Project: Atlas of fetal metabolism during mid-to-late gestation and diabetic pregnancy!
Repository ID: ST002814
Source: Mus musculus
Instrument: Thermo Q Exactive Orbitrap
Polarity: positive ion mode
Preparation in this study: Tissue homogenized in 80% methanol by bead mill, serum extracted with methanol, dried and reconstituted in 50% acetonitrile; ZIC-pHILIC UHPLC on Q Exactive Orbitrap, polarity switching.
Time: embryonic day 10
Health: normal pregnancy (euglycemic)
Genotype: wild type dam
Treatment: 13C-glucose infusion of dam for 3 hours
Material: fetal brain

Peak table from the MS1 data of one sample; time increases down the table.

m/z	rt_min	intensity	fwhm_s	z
97.9917	6.18	4.1e4	43	-
122.0666	6.18	2.5e4	19	-
352.1074	6.18	2.3e4	19	-
160.1120	6.23	2.2e5	26	1
162.1010	6.23	1.5e5	26	-
254.1230	6.23	1.2e5	29	-
160.1244	6.23	1.0e5	26	-
350.1007	6.23	9.3e4	23	-
117.0770	6.23	5.9e4	13	-
203.1023	6.23	5.0e4	23	-
155.0425	6.23	4.4e4	26	-
393.1677	6.23	3.8e4	26	-
165.1132	6.23	3.0e4	90	-
372.0829	6.23	2.9e4	23	-
83.0609	6.23	2.0e4	26	-
161.1302	6.28	1.4e5	23	-
188.0348	6.28	1.2e5	23	-
102.0917	6.28	4.4e4	36	-
237.1958	6.28	3.7e4	275	-
225.0866	6.28	2.5e4	19	-
103.0392	6.28	1.9e4	16	-
85.0278	6.28	1.8e4	16	-
162.1233	6.33	2.2e5	19	-
160.1535	6.33	1.9e5	16	-
160.1099	6.33	1.7e5	19	1
353.1544	6.33	1.1e5	19	-
364.1163	6.33	1.1e5	19	-
160.1045	6.33	9.4e4	23	-
160.1600	6.33	8.0e4	26	-
160.1203	6.33	6.9e4	19	-
175.0576	6.33	5.4e4	26	-
213.0632	6.33	5.2e4	19	-
163.0918	6.33	4.4e4	29	-
208.1906	6.33	3.7e4	51	-
74.0970	6.33	2.0e4	115	-
385.1279	6.39	1.7e5	23	1
247.1285	6.39	1.2e5	23	-
276.0474	6.39	1.2e5	19	-
471.1610	6.39	8.5e4	19	-
123.0404	6.39	6.8e4	122	-
497.1577	6.39	4.4e4	16	-
89.1078	6.39	3.7e4	32	-
136.0617	6.39	3.7e4	45	-
233.0627	6.39	3.4e4	26	-
178.1071	6.39	2.9e4	23	-
434.1736	6.39	2.7e4	23	-
158.1175	6.39	2.4e4	55	-
276.1953	6.44	9.0e4	275	1
153.1384	6.44	7.8e4	26	-
154.0497	6.44	6.4e4	35	-
266.1227	6.44	2.7e4	23	-
206.0666	6.44	2.5e4	42	-
434.0377	6.44	2.2e4	19	-
195.1222	6.44	1.9e4	26	-
341.1546	6.50	1.1e5	23	-
139.0178	6.50	7.0e4	39	-
342.2013	6.50	4.6e4	22	-
181.0078	6.50	3.0e4	13	-
596.2145	6.50	2.4e4	19	-
128.0455	6.50	2.3e4	19	-
112.0759	6.50	2.2e4	23	-
221.0180	6.50	2.1e4	16	-
434.3332	6.50	1.5e4	32	-
243.1369	6.50	1.5e4	13	-
269.0391	6.55	9.2e4	19	-
192.1228	6.55	5.9e4	23	-
810.1314	6.55	5.9e4	19	-
164.0664	6.55	5.7e4	39	-
262.1282	6.55	4.9e4	19	-
230.1136	6.55	3.2e4	35	-
344.0901	6.55	2.9e4	16	-
228.1955	6.55	2.6e4	48	-
382.1997	6.55	2.3e4	13	-
104.0823	6.55	2.0e4	35	-
141.1133	6.55	2.0e4	35	-
180.0440	6.55	1.8e4	13	-
150.1123	6.55	1.7e4	32	-
203.0523	6.61	1.2e5	29	-
259.0921	6.61	4.7e4	19	-
275.1347	6.61	3.1e4	23	-
175.0968	6.61	2.2e4	19	-
210.0760	6.61	1.7e4	19	-
277.0887	6.61	1.6e4	13	-
168.0766	6.66	2.0e5	19	-
406.1312	6.66	9.9e4	16	-
211.0882	6.66	9.1e4	13	-
220.1174	6.66	6.3e4	19	-
286.1140	6.66	5.3e4	19	-
292.0350	6.66	4.2e4	16	-
204.0978	6.66	3.1e4	22	-
225.0715	6.66	3.0e4	25	-
330.1289	6.66	2.7e4	13	-
234.1081	6.66	1.6e4	29	-
139.0500	6.66	1.6e4	29	-
294.0320	6.66	1.3e4	13	-
139.0753	6.66	1.3e4	13	-
234.9975	6.66	1.2e4	13	-
180.0865	6.71	2.2e5	29	1
384.1491	6.71	2.0e5	25	-
322.1061	6.71	1.5e5	16	-
